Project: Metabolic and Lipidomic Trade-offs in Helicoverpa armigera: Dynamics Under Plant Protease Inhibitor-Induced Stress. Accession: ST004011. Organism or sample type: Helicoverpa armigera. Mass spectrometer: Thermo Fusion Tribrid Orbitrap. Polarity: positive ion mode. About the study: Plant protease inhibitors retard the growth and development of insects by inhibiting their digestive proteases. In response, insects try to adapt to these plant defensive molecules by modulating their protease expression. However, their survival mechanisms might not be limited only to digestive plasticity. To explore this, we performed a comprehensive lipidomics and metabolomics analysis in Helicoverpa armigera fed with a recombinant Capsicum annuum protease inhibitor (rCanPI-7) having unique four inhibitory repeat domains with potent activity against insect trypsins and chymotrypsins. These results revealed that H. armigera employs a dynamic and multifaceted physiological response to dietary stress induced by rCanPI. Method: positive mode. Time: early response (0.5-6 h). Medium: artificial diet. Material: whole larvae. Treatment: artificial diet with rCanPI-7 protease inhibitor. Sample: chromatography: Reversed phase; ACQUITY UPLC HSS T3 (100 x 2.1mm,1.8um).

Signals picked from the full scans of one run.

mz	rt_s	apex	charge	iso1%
978.6289	307	5.1e4	1	57
343.2220	307	4.8e4	-	-
326.3054	309	7.7e5	1	21
372.3473	309	6.7e5	1	26
484.3061	309	2.5e5	1	30
832.5113	309	8.9e4	1	46
590.4506	309	4.9e4	-	-
356.9096	309	4.6e4	-	-
269.2265	309	4.6e4	-	-
614.3411	311	4.4e5	1	28
540.4475	311	3.1e5	1	33
504.3070	311	2.4e5	1	28
562.3275	311	1.4e5	1	39
526.2881	311	1.3e5	1	21
661.4294	311	1.3e5	1	37
682.3293	311	1.1e5	1	28
328.2847	311	9.3e4	-	-
381.1699	311	7.5e4	-	-
337.2738	311	7.1e4	-	-
378.3346	311	6.6e4	-	-
594.2762	311	6.3e4	-	-
394.3294	311	5.4e4	-	-
454.3894	312	5.9e5	1	25
356.3524	312	2.8e5	1	22
702.5370	312	1.4e5	-	-
746.5633	312	1.1e5	-	-
790.5897	312	7.9e4	-	-
563.2660	312	7.6e4	1	29
750.3166	312	5.3e4	-	-
717.5566	312	4.7e4	-	-
617.3458	314	3.8e5	1	37
669.3599	314	8.8e4	1	39
496.4212	316	3.0e5	1	29
386.3631	316	1.3e5	1	26
428.3163	318	1.4e5	1	33
503.2566	318	5.0e4	-	-
520.2833	318	4.3e4	-	-
374.3630	320	1.2e5	1	26
676.4553	320	7.6e4	-	-
411.3042	321	4.5e5	1	24
452.3949	321	2.8e5	1	25
472.4365	321	1.7e5	1	32
416.3737	321	7.5e4	1	30
747.5667	321	4.9e4	-	-
579.3235	323	2.1e5	1	37
335.2558	323	1.9e5	1	19
472.4000	323	1.3e5	1	27
340.3575	323	6.9e4	1	23
586.4255	323	4.8e4	-	-
585.4050	323	4.2e4	-	-
508.3403	325	7.3e4	1	29
370.4045	325	5.1e4	-	-
560.8724	325	4.9e4	-	-
565.3144	327	8.1e4	1	41
484.4364	327	4.5e4	-	-
419.2771	329	2.0e5	1	30
391.3420	329	8.6e4	1	23
314.3054	329	7.5e4	-	-
435.2510	329	5.7e4	-	-
398.3743	329	4.8e4	-	-
556.8605	329	4.7e4	-	-
572.3586	329	4.3e4	-	-
455.3135	331	1.9e5	1	28
408.3686	331	1.7e5	1	23
681.3982	331	6.5e4	1	37
376.3188	332	3.7e5	1	22
442.3894	332	2.9e5	-	-
621.3112	332	2.5e5	1	38
643.2931	332	7.7e4	1	35
638.3378	332	7.0e4	1	36
676.4415	332	4.2e4	-	-
354.3367	334	4.2e5	1	24
336.3262	334	2.6e5	1	20
450.3920	334	2.0e5	1	32
716.4742	334	1.2e5	1	44
721.4297	334	6.1e4	1	48
686.5742	334	5.7e4	1	32
398.4359	334	5.3e4	-	-
270.2792	334	4.4e4	-	-
683.5440	336	4.8e5	1	41
415.2369	336	2.2e5	1	21
483.2245	336	2.0e5	1	21
745.5147	336	1.4e5	1	47
369.2403	336	1.3e5	1	20
551.2121	336	1.1e5	1	27
364.3422	336	6.7e4	-	-
505.2066	336	6.2e4	-	-
473.1958	336	4.4e4	-	-
331.2844	338	3.2e5	1	21
709.5598	338	2.7e5	1	44
771.5304	338	5.2e4	-	-
278.8932	338	5.1e4	-	-
354.3004	340	8.6e4	-	-
468.3687	340	8.1e4	1	29
490.3509	340	6.3e4	-	-
848.5664	340	4.8e4	-	-
596.3798	340	4.3e4	-	-
313.2738	341	1.1e6	1	21
295.2632	341	6.7e5	1	23
394.3317	341	5.5e5	1	30
